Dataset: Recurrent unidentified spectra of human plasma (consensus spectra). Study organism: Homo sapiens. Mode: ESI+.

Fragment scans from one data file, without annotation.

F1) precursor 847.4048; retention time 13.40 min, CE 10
m/z|height
847.4040|1000
716.3095|98
698.2982|45
680.2905|7
603.2257|36
585.2137|5
516.1934|27

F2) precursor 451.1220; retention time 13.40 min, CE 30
m/z|height
451.1217|1000
371.1650|13
331.1726|54
324.1297|13
187.1078|39
142.0860|5
120.0806|7
110.0714|13
86.0964|7
72.0808|12

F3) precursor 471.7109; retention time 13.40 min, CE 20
m/z|height
471.7106|1000
463.2002|24
457.7081|70
457.2067|296
456.7052|549
254.1498|36
155.0815|62
127.0866|43
72.0809|49
70.0653|98

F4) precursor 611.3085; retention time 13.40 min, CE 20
m/z|height
611.3058|172
508.2375|216
486.2554|161
440.2501|119
276.1191|209
258.1447|103
201.1235|791
173.1286|1000
148.0606|131
86.0967|92

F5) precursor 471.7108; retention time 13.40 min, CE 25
m/z|height
471.7103|522
457.7077|138
457.2067|476
456.7052|1000
448.6939|59
448.1919|116
155.0814|100
127.0866|75
72.0808|112
70.0652|308

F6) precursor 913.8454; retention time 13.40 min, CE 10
m/z|height
913.8450|1000
908.8413|10
908.5125|31
908.1751|37
898.8492|8
898.5108|8
178.2301|29

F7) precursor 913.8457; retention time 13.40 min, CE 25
m/z|height
703.8949|94
428.2501|188
317.2182|140
300.1916|345
228.1342|544
201.1233|1000
173.1284|523
117.1022|99
101.0710|155
72.0809|258

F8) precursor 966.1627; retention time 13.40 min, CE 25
m/z|height
952.1551|418
951.8210|415
942.1519|427
941.8175|470
256.1654|552
228.1341|1000
201.1232|972
173.1284|519
101.0709|462
72.0808|668

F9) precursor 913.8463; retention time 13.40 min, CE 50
m/z|height
201.1233|335
173.1284|824
169.1336|212
167.0815|143
157.0972|146
155.0815|217
101.0710|216
84.0445|170
72.0809|761
70.0652|1000

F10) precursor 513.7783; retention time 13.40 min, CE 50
m/z|height
255.1449|81
137.0787|77
136.0754|1000
129.1019|473
120.0805|68
119.0488|140
91.0539|150
86.0961|213
84.0805|176
70.0648|343

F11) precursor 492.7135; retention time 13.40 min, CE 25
m/z|height
492.7134|976
474.4666|139
436.6726|208
436.1711|532
378.6578|90
360.1988|89
317.1319|102
236.2373|95
214.0324|163
86.0968|1000

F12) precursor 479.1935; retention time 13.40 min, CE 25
m/z|height
464.6904|490
464.1878|498
456.7173|331
425.7362|316
425.2618|1000
368.1551|317
314.0710|413
254.1611|422
112.0870|292
70.0653|341

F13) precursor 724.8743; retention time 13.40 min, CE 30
m/z|height
724.8738|1000
721.1190|139
720.8692|164
720.6191|123
714.6190|156
714.3679|191
714.1182|279
713.8674|181
700.3568|109
173.1273|132

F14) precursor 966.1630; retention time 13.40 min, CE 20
m/z|height
966.1628|1000
956.8270|90
956.4946|109
952.4888|123
952.1549|212
951.8213|221
951.4875|140
428.2504|80
228.1343|123
201.1235|178

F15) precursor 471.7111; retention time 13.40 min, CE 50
m/z|height
277.1780|277
232.1200|134
140.0817|181
120.0807|458
112.0869|166
110.0712|114
86.0964|145
70.0652|1000
60.0557|125
58.0652|120

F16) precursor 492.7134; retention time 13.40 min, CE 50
m/z|height
236.2373|57
214.0322|153
110.0713|59
102.0550|96
86.0966|1000
84.0809|160
84.0446|118
72.0808|64
70.0652|87
69.0701|146

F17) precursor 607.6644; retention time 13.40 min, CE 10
m/z|height
607.6638|1000
296.1970|13
197.1284|11

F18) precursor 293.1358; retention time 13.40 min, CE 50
m/z|height
216.0930|189
134.0122|187
120.9807|160
107.0490|565
102.9702|230
91.0541|201
84.9596|806
58.0650|276
56.9647|1000
55.0542|169

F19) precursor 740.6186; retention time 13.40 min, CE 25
m/z|height
300.1925|131
228.1344|347
201.1235|743
197.1283|158
182.0810|144
173.1285|917
169.1335|143
101.0708|181
72.0809|1000
70.0653|993

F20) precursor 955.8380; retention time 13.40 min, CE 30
m/z|height
657.3439|528
614.2935|295
314.1713|776
282.1817|278
185.1288|1000
169.0976|388
157.1340|485
129.1026|408
110.0718|997
86.0969|969

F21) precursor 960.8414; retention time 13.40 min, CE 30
m/z|height
960.8409|374
763.8979|143
763.3967|176
300.1916|271
228.1341|415
201.1233|1000
173.1284|722
101.0710|286
72.0809|605
70.0652|430

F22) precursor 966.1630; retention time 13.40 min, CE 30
m/z|height
273.1920|186
256.1654|497
228.1342|682
201.1233|448
173.1284|328
157.0971|392
129.1023|269
117.1023|267
101.0710|533
72.0809|1000

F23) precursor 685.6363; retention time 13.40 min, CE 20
m/z|height
587.0024|279
568.6634|439
568.3299|969
567.9951|1000
519.7815|285
491.2707|350
455.7519|513
228.1322|276
201.1214|503
173.1264|363

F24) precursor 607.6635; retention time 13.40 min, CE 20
m/z|height
607.6635|789
509.6014|72
509.2673|87
297.2002|90
296.1967|564
198.1320|95
197.1284|1000
170.1370|40
169.1335|457
70.0652|241

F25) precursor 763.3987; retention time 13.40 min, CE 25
m/z|height
763.3968|1000
755.3859|40
754.8841|50
720.3822|28
719.8809|57
713.8623|26
705.3595|30
704.8551|30
72.0809|21
70.0652|47

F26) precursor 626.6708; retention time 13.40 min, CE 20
m/z|height
354.2214|140
353.2182|816
326.2268|134
325.2233|832
254.1499|1000
226.1549|226
197.1284|144
169.1336|151
155.0815|444
127.0866|181

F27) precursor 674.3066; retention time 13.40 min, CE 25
m/z|height
674.3065|1000
656.2953|92
611.3105|80
610.3080|531
561.2232|131
509.2605|295
380.2179|152
251.1755|131
194.1544|56
166.1593|99

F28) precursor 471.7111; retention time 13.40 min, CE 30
m/z|height
457.2067|426
456.7054|1000
448.1923|349
295.1885|434
294.1848|157
277.1780|734
276.1745|264
132.1019|156
86.0964|179
70.0651|163

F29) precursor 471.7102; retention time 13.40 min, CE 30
m/z|height
471.7106|149
457.7081|109
457.2067|451
456.7053|1000
448.6934|151
448.1918|364
155.0815|140
127.0866|131
72.0809|180
70.0652|716

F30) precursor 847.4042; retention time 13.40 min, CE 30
m/z|height
427.1463|791
385.1355|401
316.1141|1000
312.1197|533
256.0930|417
245.0772|616
201.0873|848
183.0768|575
102.0554|642
86.0969|473
